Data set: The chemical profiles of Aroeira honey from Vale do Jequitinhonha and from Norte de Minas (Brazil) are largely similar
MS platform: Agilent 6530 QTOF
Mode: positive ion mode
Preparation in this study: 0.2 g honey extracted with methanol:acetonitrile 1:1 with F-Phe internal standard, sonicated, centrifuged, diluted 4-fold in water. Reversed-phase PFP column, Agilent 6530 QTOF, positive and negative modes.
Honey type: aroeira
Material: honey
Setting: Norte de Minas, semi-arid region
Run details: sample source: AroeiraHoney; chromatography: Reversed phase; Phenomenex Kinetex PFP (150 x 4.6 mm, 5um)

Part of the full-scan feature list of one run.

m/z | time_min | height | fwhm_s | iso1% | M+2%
225.110 | 8.23 | 2.5e3 | 10 | - | -
279.131 | 8.23 | 1.4e3 | 3 | - | -
347.126 | 8.23 | 1.4e3 | 4 | - | -
105.034 | 8.23 | 1.3e3 | 21 | - | -
493.182 | 8.23 | 1.0e3 | 7 | - | -
123.115 | 8.24 | 1.0e3 | 5 | - | -
463.168 | 8.25 | 1.3e3 | 5 | - | -
411.114 | 8.25 | 1.5e3 | 5 | - | -
403.148 | 8.25 | 1.3e3 | 4 | - | -
227.122 | 8.25 | 1.1e3 | 6 | - | -
441.076 | 8.25 | 9.3e2 | 5 | - | -
130.066 | 8.26 | 2.6e3 | 8 | - | -
259.078 | 8.26 | 1.2e3 | 5 | - | -
161.059 | 8.26 | 1.2e3 | 6 | - | -
271.110 | 8.26 | 1.1e3 | 11 | - | -
233.135 | 8.26 | 1.1e3 | 13 | - | -
387.158 | 8.26 | 1.0e3 | 4 | - | -
405.098 | 8.26 | 9.6e2 | 5 | - | -
303.135 | 8.27 | 4.2e3 | 6 | 25 | -
146.061 | 8.27 | 3.2e3 | 3 | - | -
321.145 | 8.27 | 3.0e3 | 8 | - | -
218.067 | 8.27 | 3.0e3 | 7 | 21 | -
132.081 | 8.27 | 2.4e3 | 4 | - | -
116.931 | 8.27 | 1.5e3 | 41 | - | -
533.224 | 8.27 | 9.7e2 | 5 | - | -
146.060 | 8.28 | 3.8e3 | 4 | - | -
332.117 | 8.28 | 2.9e3 | 7 | - | -
244.941 | 8.28 | 2.0e3 | 19 | - | -
365.105 | 8.28 | 1.7e3 | 22 | - | -
156.080 | 8.28 | 1.5e3 | 7 | - | -
211.086 | 8.28 | 1.5e3 | 4 | - | -
279.157 | 8.28 | 1.5e3 | 4 | - | -
533.218 | 8.28 | 1.3e3 | 3 | - | -
220.083 | 8.28 | 1.2e3 | 4 | - | -
405.104 | 8.28 | 1.1e3 | 10 | - | -
165.061 | 8.28 | 9.6e2 | 5 | - | -
306.152 | 8.29 | 2.4e3 | 7 | - | -
205.098 | 8.29 | 1.4e3 | 6 | - | -
206.082 | 8.29 | 1.0e3 | 5 | - | -
276.123 | 8.30 | 3.1e3 | 7 | - | -
135.045 | 8.30 | 1.7e3 | 4 | - | -
290.113 | 8.30 | 1.2e3 | 5 | - | -
189.072 | 8.30 | 1.0e3 | 9 | - | -
546.203 | 8.30 | 1.0e3 | 6 | - | -
329.113 | 8.31 | 2.1e3 | 8 | - | -
355.186 | 8.31 | 2.1e3 | 4 | - | -
185.109 | 8.31 | 1.4e3 | 6 | - | -
185.108 | 8.32 | 1.5e3 | 12 | - | -
174.077 | 8.32 | 1.4e3 | 11 | - | -
152.981 | 8.32 | 1.4e3 | 33 | - | -
398.183 | 8.32 | 1.2e3 | 6 | - | -
233.138 | 8.32 | 1.1e3 | 12 | - | -
407.180 | 8.33 | 1.3e3 | 6 | - | -
410.136 | 8.33 | 1.2e3 | 4 | - | -
161.062 | 8.33 | 1.2e3 | 6 | - | -
272.189 | 8.34 | 1.3e3 | 3 | - | -
403.147 | 8.34 | 1.2e3 | 3 | - | -
279.156 | 8.35 | 1.2e3 | 4 | - | -
145.083 | 8.35 | 1.1e3 | 11 | - | -
403.152 | 8.35 | 1.1e3 | 10 | - | -
127.073 | 8.35 | 1.0e3 | 28 | - | -
360.103 | 8.35 | 9.9e2 | 6 | - | -
451.172 | 8.36 | 1.4e3 | 5 | - | -
110.072 | 8.36 | 1.4e3 | 5 | - | -
133.066 | 8.36 | 1.2e3 | 15 | - | -
329.176 | 8.36 | 1.5e3 | 3 | - | -
259.081 | 8.36 | 9.5e2 | 3 | - | -
274.107 | 8.37 | 2.0e3 | 4 | - | -
348.144 | 8.37 | 1.9e3 | 5 | - | -
123.100 | 8.37 | 1.7e3 | 5 | - | -
405.168 | 8.37 | 1.5e3 | 6 | - | -
351.140 | 8.37 | 1.3e3 | 5 | - | -
170.996 | 8.37 | 1.3e3 | 8 | - | -
207.033 | 8.37 | 1.2e3 | 37 | - | -
327.133 | 8.37 | 1.0e3 | 8 | - | -
529.199 | 8.37 | 1.0e3 | 5 | - | -
304.130 | 8.38 | 2.3e3 | 5 | - | -
275.109 | 8.38 | 9.3e2 | 15 | - | -
433.162 | 8.39 | 1.4e3 | 4 | - | -
313.120 | 8.40 | 1.8e3 | 5 | 26 | -
303.140 | 8.40 | 1.8e3 | 5 | - | -
475.171 | 8.41 | 2.5e3 | 5 | - | -
447.177 | 8.41 | 1.3e3 | 16 | - | -
156.078 | 8.41 | 1.2e3 | 4 | - | -
261.129 | 8.41 | 1.6e3 | 8 | - | -
265.025 | 8.41 | 1.3e3 | 27 | - | -
120.046 | 8.41 | 1.0e3 | 13 | - | -
449.192 | 8.42 | 3.8e3 | 5 | 30 | -
355.187 | 8.42 | 2.6e3 | 4 | - | -
283.174 | 8.42 | 2.2e3 | 5 | - | -
217.104 | 8.42 | 1.5e3 | 24 | - | -
357.098 | 8.42 | 1.2e3 | 4 | - | -
279.132 | 8.42 | 9.7e2 | 4 | - | -
400.150 | 8.43 | 2.9e3 | 3 | 24 | -
321.125 | 8.43 | 2.0e3 | 4 | - | -
245.101 | 8.43 | 1.8e3 | 6 | - | -
283.176 | 8.43 | 1.6e3 | 7 | - | -
289.095 | 8.43 | 1.6e3 | 4 | - | -
377.135 | 8.43 | 1.5e3 | 7 | - | -
171.094 | 8.43 | 1.1e3 | 4 | - | -
340.133 | 8.43 | 1.1e3 | 4 | - | -
166.959 | 8.43 | 9.8e2 | 19 | - | -
509.176 | 8.44 | 3.1e3 | 4 | 23 | -
149.058 | 8.44 | 1.8e3 | 12 | - | -
231.122 | 8.45 | 1.5e3 | 6 | - | -
122.056 | 8.45 | 1.0e3 | 21 | - | -
225.110 | 8.46 | 2.4e3 | 4 | - | -
190.123 | 8.46 | 2.4e3 | 4 | - | -
499.143 | 8.46 | 1.8e3 | 3 | - | -
134.942 | 8.46 | 1.3e3 | 4 | - | -
264.124 | 8.46 | 1.1e3 | 4 | - | -
304.118 | 8.47 | 2.5e3 | 3 | - | -
334.107 | 8.47 | 1.6e3 | 27 | - | -
375.158 | 8.47 | 1.4e3 | 3 | - | -
201.125 | 8.47 | 1.0e3 | 10 | - | -
273.186 | 8.48 | 1.0e3 | 13 | - | -
179.070 | 8.48 | 9.5e2 | 19 | - | -
372.171 | 8.49 | 2.1e3 | 4 | - | -
279.154 | 8.49 | 1.2e3 | 8 | - | -
116.070 | 8.49 | 1.1e3 | 3 | - | -
207.035 | 8.49 | 9.7e2 | 5 | - | -
447.175 | 8.50 | 1.6e3 | 6 | - | -
122.969 | 8.50 | 1.3e3 | 15 | - | -
362.160 | 8.50 | 1.2e3 | 3 | - | -
390.179 | 8.50 | 1.1e3 | 5 | - | -
311.136 | 8.50 | 1.1e3 | 22 | - | -
279.129 | 8.50 | 9.7e2 | 4 | - | -
382.153 | 8.50 | 9.6e2 | 7 | - | -
317.114 | 8.51 | 3.7e3 | 9 | 27 | -
229.097 | 8.51 | 2.5e3 | 7 | - | -
287.112 | 8.51 | 2.1e3 | 6 | - | -
561.225 | 8.52 | 9.7e2 | 14 | - | -
389.177 | 8.52 | 4.2e3 | 6 | - | -
325.118 | 8.52 | 2.7e3 | 4 | - | -
170.997 | 8.52 | 1.0e3 | 5 | - | -
241.099 | 8.53 | 1.4e3 | 5 | - | -
161.060 | 8.53 | 1.4e3 | 33 | - | -
110.070 | 8.53 | 1.3e3 | 16 | - | -
140.958 | 8.53 | 1.3e3 | 4 | - | -
134.893 | 8.53 | 1.1e3 | 37 | - | -
126.968 | 8.53 | 1.0e3 | 32 | - | -
210.113 | 8.53 | 9.5e2 | 4 | - | -
324.147 | 8.54 | 1.9e3 | 6 | - | -
114.066 | 8.54 | 1.2e3 | 7 | - | -
466.193 | 8.54 | 1.1e3 | 5 | - | -
365.108 | 8.54 | 9.7e2 | 7 | - | -
560.224 | 8.55 | 2.9e3 | 6 | - | -
169.074 | 8.55 | 2.4e3 | 4 | - | -
347.086 | 8.55 | 1.3e3 | 11 | - | -
333.141 | 8.55 | 1.2e3 | 4 | - | -
117.070 | 8.55 | 1.1e3 | 5 | - | -
493.182 | 8.56 | 1.7e3 | 17 | - | -
479.167 | 8.56 | 1.1e3 | 4 | - | -
135.080 | 8.57 | 1.5e3 | 6 | - | -
342.155 | 8.57 | 1.2e3 | 9 | - | -
124.990 | 8.57 | 9.8e2 | 9 | - | -
387.154 | 8.57 | 9.5e2 | 4 | - | -
275.050 | 8.58 | 2.2e3 | 13 | 29 | -
245.099 | 8.58 | 1.6e3 | 10 | - | -
315.143 | 8.58 | 1.5e3 | 2 | - | -
153.138 | 8.58 | 1.2e3 | 35 | - | -
142.065 | 8.59 | 4.2e3 | 4 | - | -
205.097 | 8.59 | 3.3e3 | 4 | - | -
243.044 | 8.59 | 2.7e3 | 4 | - | -
190.124 | 8.59 | 2.4e3 | 4 | - | -
249.062 | 8.59 | 2.3e3 | 3 | - | -
119.069 | 8.59 | 1.9e3 | 4 | - | -
435.176 | 8.59 | 1.3e3 | 7 | - | -
161.104 | 8.59 | 1.2e3 | 4 | - | -
449.193 | 8.60 | 4.2e3 | 9 | - | -
160.076 | 8.60 | 2.5e3 | 5 | - | -
227.079 | 8.60 | 1.7e3 | 4 | - | -
152.903 | 8.60 | 1.6e3 | 24 | - | -
375.156 | 8.61 | 3.7e3 | 5 | 24 | -
115.054 | 8.61 | 2.2e3 | 4 | - | -
117.063 | 8.61 | 2.1e3 | 4 | - | -
111.044 | 8.61 | 1.5e3 | 8 | - | -
247.109 | 8.61 | 1.3e3 | 5 | - | -
107.050 | 8.61 | 9.8e2 | 10 | - | -
444.185 | 8.61 | 9.4e2 | 4 | - | -
373.183 | 8.62 | 2.8e3 | 6 | - | -
297.032 | 8.62 | 1.7e3 | 10 | - | -
368.151 | 8.62 | 1.4e3 | 7 | - | -
301.196 | 8.62 | 1.2e3 | 4 | - | -
234.150 | 8.62 | 1.1e3 | 22 | - | -
167.036 | 8.62 | 1.1e3 | 9 | - | -
162.112 | 8.62 | 1.0e3 | 31 | - | -
104.052 | 8.62 | 9.5e2 | 6 | - | -
337.175 | 8.63 | 1.1e3 | 6 | - | -
158.059 | 8.63 | 1.0e3 | 6 | - | -
133.065 | 8.63 | 9.3e2 | 11 | - | -
109.102 | 8.63 | 1.3e3 | 3 | - | -
244.097 | 8.63 | 1.1e3 | 5 | - | -
429.166 | 8.64 | 3.3e3 | 6 | 26 | -
261.127 | 8.64 | 1.8e3 | 5 | - | -
297.089 | 8.64 | 1.6e3 | 6 | - | -
123.116 | 8.64 | 1.1e3 | 12 | - | -
348.132 | 8.64 | 1.0e3 | 8 | - | -
151.075 | 8.64 | 9.9e2 | 8 | - | -
382.149 | 8.65 | 1.2e3 | 9 | - | -
